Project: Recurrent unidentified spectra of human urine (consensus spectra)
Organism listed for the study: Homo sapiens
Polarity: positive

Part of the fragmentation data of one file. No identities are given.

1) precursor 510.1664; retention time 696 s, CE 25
strong (>30%): 451.1289
medium (5-30%): 317.0709 213.0578
weak (<5%): 241.0728 312.1197 356.9583 197.1697 417.2688 168.1023 154.9734 122.8577 470.3522 200.7944 112.8535 194.1186 87.8928 173.0347 452.4686

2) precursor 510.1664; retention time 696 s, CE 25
strong (>30%): 451.1288
medium (5-30%): 317.0710
weak (<5%): 241.0721 334.1306 334.1669 183.1039 440.5175 127.0672 60.9526 190.9558 434.2064 115.0038

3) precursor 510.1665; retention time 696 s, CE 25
strong (>30%): 451.1292
medium (5-30%): 317.0709 241.0725 273.0444
weak (<5%): 234.2329 169.0121 148.0742 221.1169 329.1495 325.0121 52.0631 76.9278

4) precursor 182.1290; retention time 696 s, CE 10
strong (>30%): 182.1290
weak (<5%): 158.9883 141.9589 159.9696 126.0665

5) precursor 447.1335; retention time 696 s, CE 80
strong (>30%): 116.9664 142.9820
medium (5-30%): 156.9976 80.9452 130.9819 98.9558 168.9975 187.0081
weak (<5%): 138.9871 139.9824 154.9819 63.9423 160.9924 70.0651 56.9648 115.9700 140.9659 213.0231

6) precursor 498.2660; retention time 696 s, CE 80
strong (>30%): 114.0663
weak (<5%): 86.0712 352.8913 104.0818 314.8310 250.0395 462.8615 137.9055 436.2736

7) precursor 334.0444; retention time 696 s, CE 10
strong (>30%): 121.0276 246.0281 334.0446 255.0334 265.0279 265.0020 292.9960 311.0070
medium (5-30%): 139.0382 256.0230 283.0124 237.0066 255.0173 159.0281 237.0225 122.0309 85.0275
weak (<5%): 115.0381

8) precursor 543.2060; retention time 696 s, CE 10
strong (>30%): 543.2059
medium (5-30%): 148.0608 469.6798
weak (<5%): 524.0669 309.2128 413.4779 279.7365 372.8601 225.9080 377.4158 472.1790 231.1270 502.6142 470.1801 526.8639

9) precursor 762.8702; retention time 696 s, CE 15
strong (>30%): 300.1553 424.2187
medium (5-30%): 521.2742 70.0651 762.8694 470.2246 367.1974 567.2761 254.1499 203.1026 425.2207 691.3406 268.1300 301.1581 574.7751 522.2770
weak (<5%): 596.6138 208.8502

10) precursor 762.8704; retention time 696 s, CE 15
strong (>30%): 300.1555 424.2191
medium (5-30%): 521.2709 470.2252 567.2773 70.0653 254.1501 417.1073 762.8710 367.1983 301.1589 203.1029 425.2213 316.1512
weak (<5%): 268.1291 357.1770 613.7974 522.2739

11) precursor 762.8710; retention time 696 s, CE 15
strong (>30%): 300.1555 424.2195
medium (5-30%): 521.2701 70.0651 425.2216 254.1501 470.2245 367.1978 762.8693 268.1296 203.1024 567.2756 301.1590 357.1766 568.2786 754.3666 562.2863 471.2270

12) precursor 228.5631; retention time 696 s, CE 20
strong (>30%): 226.0603 163.9399 181.9506 217.0550 163.9646 114.9708 186.9560 119.9745
medium (5-30%): 195.0419 145.9540 224.0229 163.0022 208.0496 121.0277 204.9667 186.9802 204.0471 184.9647

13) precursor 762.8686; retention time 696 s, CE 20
strong (>30%): 300.1554 424.2191 70.0653
medium (5-30%): 203.1026 567.2778 521.2723 470.2256 268.1287 425.2234
weak (<5%): 80.9475 357.1783 689.0177 450.0837 406.2084 119.8745 316.1505 343.3828 742.1870

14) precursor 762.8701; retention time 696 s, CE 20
strong (>30%): 300.1556 424.2192
medium (5-30%): 70.0653 470.2242 301.1589 521.2713 268.1289 567.2755 203.1029 509.5083 425.2202 263.2794 357.1743 565.9043 688.3661 61.0205 424.9811 503.3595

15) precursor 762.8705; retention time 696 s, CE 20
strong (>30%): 300.1557 424.2190 70.0654
medium (5-30%): 470.2252 521.2734 203.1028 567.2776 268.1294 301.1595 367.1980 425.2226 396.2235
weak (<5%): 417.1084 471.2326 118.0159 326.0456 338.9859 481.9886

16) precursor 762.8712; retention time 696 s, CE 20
strong (>30%): 300.1557 424.2194 70.0653
medium (5-30%): 470.2248 521.2720 417.1072 268.1294 567.2789 203.1026 367.1983 254.1504
weak (<5%): 396.2249 425.2224 301.1591 522.2776 325.1510 435.1170 613.2977

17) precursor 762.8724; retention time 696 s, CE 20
strong (>30%): 300.1560 424.2201 70.0654
medium (5-30%): 521.2749 417.1084 470.2268 567.2800 203.1029 425.2218 268.1298 367.1982 178.2295 357.1783 301.1596 396.2233 435.1202 686.8353 574.8065

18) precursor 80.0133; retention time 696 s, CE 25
strong (>30%): 56.9650 77.0131 68.0078
medium (5-30%): 61.0399 53.0388 59.0025 74.9757
weak (<5%): 77.0389 56.0021 75.0155 60.0445 65.0074 75.9355 51.0230 62.9464

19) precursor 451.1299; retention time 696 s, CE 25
strong (>30%): 451.1292
medium (5-30%): 317.0710 241.0725
weak (<5%): 275.0755 407.1035 275.0911 273.0450 199.0759 200.0790 433.1170 275.1089 275.1387 366.1433 114.0481 312.0878 206.8120 280.7179 101.0223

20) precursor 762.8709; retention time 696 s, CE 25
strong (>30%): 300.1555 70.0653
medium (5-30%): 424.2191 268.1294 203.1029 470.2251 521.2733 567.2759 325.1511 396.2244 367.1983 301.1589 254.1499 417.1084
weak (<5%): 535.2504 155.0815 171.0761 282.1453

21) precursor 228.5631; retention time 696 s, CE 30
strong (>30%): 119.9746 163.9399 181.9506 114.9709
medium (5-30%): 91.9548 128.9854 56.9639 98.9746 84.9589 183.0915 203.0589 163.9647 224.0231 146.9960 110.9747 144.9803 55.9335 119.9498

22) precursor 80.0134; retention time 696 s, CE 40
strong (>30%): 56.9650
medium (5-30%): 53.0388 77.0131 68.0078 62.9464 56.0021 61.0399
weak (<5%): 51.0231 77.0387 74.9754 75.9355 78.0420 65.0073 70.9806 58.9328 63.0097

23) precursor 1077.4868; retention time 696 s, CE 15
strong (>30%): 189.0871
medium (5-30%): 190.0907
weak (<5%): 86.0602 318.8025 260.1245 366.7750 317.1457 146.1127 901.5753 172.1321 162.0613 708.1413 340.7449 555.4555 494.4435 148.0038 109.0235 131.1249

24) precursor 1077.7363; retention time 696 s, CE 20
strong (>30%): 189.0871
medium (5-30%): 190.0909 86.0600 178.2116
weak (<5%): 680.5080 624.6017 262.1670 1003.4535 830.5190 884.0150 688.2819 780.4675 69.9027 870.4614 716.6093 198.7934 579.9032 180.2075

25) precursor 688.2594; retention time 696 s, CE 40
strong (>30%): 399.1276
medium (5-30%): 279.0852 70.0651 168.1019 190.0843
weak (<5%): 86.0965 372.6813 250.2198 241.8330 220.9783 439.3592 96.9668 397.4021 233.9209 78.0250 146.1822 148.0596 566.2514

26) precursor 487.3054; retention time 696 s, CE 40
strong (>30%): 117.0854
weak (<5%): 114.0667 447.5428

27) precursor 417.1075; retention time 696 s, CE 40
strong (>30%): 259.0856 241.0750 189.0437 171.0331
medium (5-30%): 145.0174 163.0280 207.0543 223.0645
weak (<5%): 127.0069 153.0227 225.0801 277.0963 84.0809 110.0238 282.1008 86.0966 70.0653

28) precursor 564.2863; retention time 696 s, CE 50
strong (>30%): 89.0592 145.0279
medium (5-30%): 177.0541 133.0854 252.0175 117.0329 87.0435 141.0175
weak (<5%): 234.0070 226.0381 95.0120 149.0591 85.0277 208.0276 274.9532 89.0378 197.0113

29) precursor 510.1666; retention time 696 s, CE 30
strong (>30%): 451.1289 317.0711
medium (5-30%): 241.0726 334.1293 407.1027 273.0442
weak (<5%): 433.1173 114.0664 168.1021 294.8033 251.7492 334.1632 128.0175 306.8111 405.9227 171.0256 450.4667 56.0061

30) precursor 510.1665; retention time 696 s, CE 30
strong (>30%): 451.1288 317.0709
medium (5-30%): 241.0724 334.1290 273.0452 271.0967
weak (<5%): 407.1032 411.1202 83.1040 123.9927 277.7380 285.9689 99.0443

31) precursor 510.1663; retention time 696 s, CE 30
strong (>30%): 451.1290 317.0706
medium (5-30%): 241.0723 273.0446 407.1024
weak (<5%): 433.1206 153.0807 271.0970 155.0417 438.1944 375.2390 157.0260 89.8867 89.0698 180.9835 124.1005

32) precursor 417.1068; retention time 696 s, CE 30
strong (>30%): 259.0852 241.0747
medium (5-30%): 417.1072
weak (<5%): 89.0597 171.0333 189.0436 277.0962 133.0860 103.0390 241.0530 282.1012 225.0801 259.0260 207.0536 356.0759 140.0461 296.0948 86.0963

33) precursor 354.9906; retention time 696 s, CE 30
strong (>30%): 252.0172 270.0280
medium (5-30%): 331.9745 292.9634 349.9851 234.0066 226.0380 121.0270 224.0222 274.9527 179.0690 281.0915 253.0208
weak (<5%): 313.9638 84.0792 213.0061 161.1061 349.0821

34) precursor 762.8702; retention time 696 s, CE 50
strong (>30%): 70.0647
medium (5-30%): 203.1022 171.0760 127.0862 268.1289 300.1550 155.0811 211.1073 86.0596 183.0760 139.0861 143.0810
weak (<5%): 228.1338 114.0543 325.1505 142.0493 167.0809 365.1817

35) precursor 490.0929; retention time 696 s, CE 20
strong (>30%): 410.1357
weak (<5%): 490.0935

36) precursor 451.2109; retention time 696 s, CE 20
strong (>30%): 451.2113
medium (5-30%): 326.1965
weak (<5%): 405.0869 290.1058 392.1380 267.1229 165.0910 214.0943 126.0219 391.0897 275.0892 213.0910 433.2004 423.0972 361.0955

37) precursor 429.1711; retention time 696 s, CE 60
strong (>30%): 429.1708 151.0343 361.1834 107.0081 195.0605 239.0867 131.0081 62.9819 165.0500 149.0187
medium (5-30%): 193.0448 118.9717 317.1573 389.1783 243.1204 273.1312 121.0238 287.1468

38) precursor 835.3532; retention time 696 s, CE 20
strong (>30%): 429.1711

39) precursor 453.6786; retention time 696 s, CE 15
strong (>30%): 309.1125 290.1391
medium (5-30%): 453.6784 168.1022 450.1229 291.1425 328.0860
weak (<5%): 373.1439 346.0966 391.1544 124.1124 248.0943 451.1263 392.6600 451.1906

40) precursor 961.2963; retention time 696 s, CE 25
strong (>30%): 290.1390
medium (5-30%): 469.0936 168.1022
weak (<5%): 347.0566 124.1123 291.1426 303.0671 312.1210 392.1146

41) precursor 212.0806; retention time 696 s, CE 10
strong (>30%): 212.0808
medium (5-30%): 183.0780
weak (<5%): 161.0649 174.0726 139.0517 190.0676

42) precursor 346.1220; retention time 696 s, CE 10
strong (>30%): 346.1220
weak (<5%): 198.0581

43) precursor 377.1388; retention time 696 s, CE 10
strong (>30%): 377.1390
weak (<5%): 319.1339

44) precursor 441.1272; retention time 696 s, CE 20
strong (>30%): 441.1272
weak (<5%): 339.0955 265.1058 383.1220

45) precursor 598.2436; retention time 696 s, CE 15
strong (>30%): 453.6783 290.1391 454.1799
medium (5-30%): 309.1124 291.1424 450.1228
weak (<5%): 495.1815 168.1021 309.1436 392.6598 454.6817 328.0875

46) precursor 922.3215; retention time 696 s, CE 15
strong (>30%): 466.0955 511.1534 389.1165
medium (5-30%): 344.0585 589.2005 290.1392 124.1124 633.1885 467.1633
weak (<5%): 168.1023 429.0869 312.1210 430.0905 467.0990 484.1066

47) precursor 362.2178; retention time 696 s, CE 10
strong (>30%): 362.2176

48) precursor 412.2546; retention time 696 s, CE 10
strong (>30%): 412.2544
weak (<5%): 236.0915

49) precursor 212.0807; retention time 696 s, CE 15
strong (>30%): 212.0809 183.0780
medium (5-30%): 161.0649 139.0518 174.0728 190.0677 152.0596
weak (<5%): 159.0493 181.0624 194.0926 168.0546 146.0415

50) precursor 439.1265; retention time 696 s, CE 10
strong (>30%): 439.1261
weak (<5%): 263.1393

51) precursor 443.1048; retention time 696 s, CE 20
strong (>30%): 443.1041
weak (<5%): 402.0455 368.0729 267.1204 267.1575 327.1107 403.0421 267.0869 383.1011 285.1000 402.0917

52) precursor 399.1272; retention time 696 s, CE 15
strong (>30%): 399.1270

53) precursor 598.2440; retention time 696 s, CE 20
strong (>30%): 290.1388 309.1122 453.6780
medium (5-30%): 454.1797 450.1222 495.1801 168.1022 291.1423 328.0855 373.1434
weak (<5%): 124.1121 346.0962 391.1543 392.6601 178.2220 451.1251 496.1837 451.1911

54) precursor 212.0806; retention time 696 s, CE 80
strong (>30%): 56.9649
medium (5-30%): 119.0018
weak (<5%): 137.0123 70.9806 88.9912 82.0653 100.9912 70.0653 74.9755 68.0496 98.9755 69.0448 80.0497 95.0605 116.9861 69.0337 136.0871 163.0279

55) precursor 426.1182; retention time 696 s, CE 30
strong (>30%): 201.0544 323.0913 256.0602
medium (5-30%): 351.0862 137.0594 202.0577 324.0947
weak (<5%): 308.0677 257.0636 291.0648 244.0601 307.0965 352.0899 251.1255 125.0594 319.0598 380.1128 250.1796

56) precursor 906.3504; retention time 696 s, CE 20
strong (>30%): 495.1807 450.1228 328.0859 373.1437 346.0967 391.1543
medium (5-30%): 451.1911 312.1209 290.1395 168.1024 617.2172
weak (<5%): 190.0836 754.9505 788.5777 776.7065 183.8985 519.9587 447.7500

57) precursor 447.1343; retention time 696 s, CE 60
strong (>30%): 142.9819 187.0081 168.9977 116.9663 156.9976 213.0237
medium (5-30%): 130.9820 98.9557 183.0130 103.0389 138.9869
weak (<5%): 154.9819 160.9923 73.0284 70.0651 201.0239 140.9660 80.9451

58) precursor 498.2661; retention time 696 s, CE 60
strong (>30%): 114.0663
weak (<5%): 178.2260 86.0711 104.0819

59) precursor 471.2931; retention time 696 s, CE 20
strong (>30%): 229.1298
medium (5-30%): 471.2929

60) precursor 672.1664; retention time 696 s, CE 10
strong (>30%): 290.1390
medium (5-30%): 672.1652 469.0937
weak (<5%): 291.1426 592.1981 514.1515
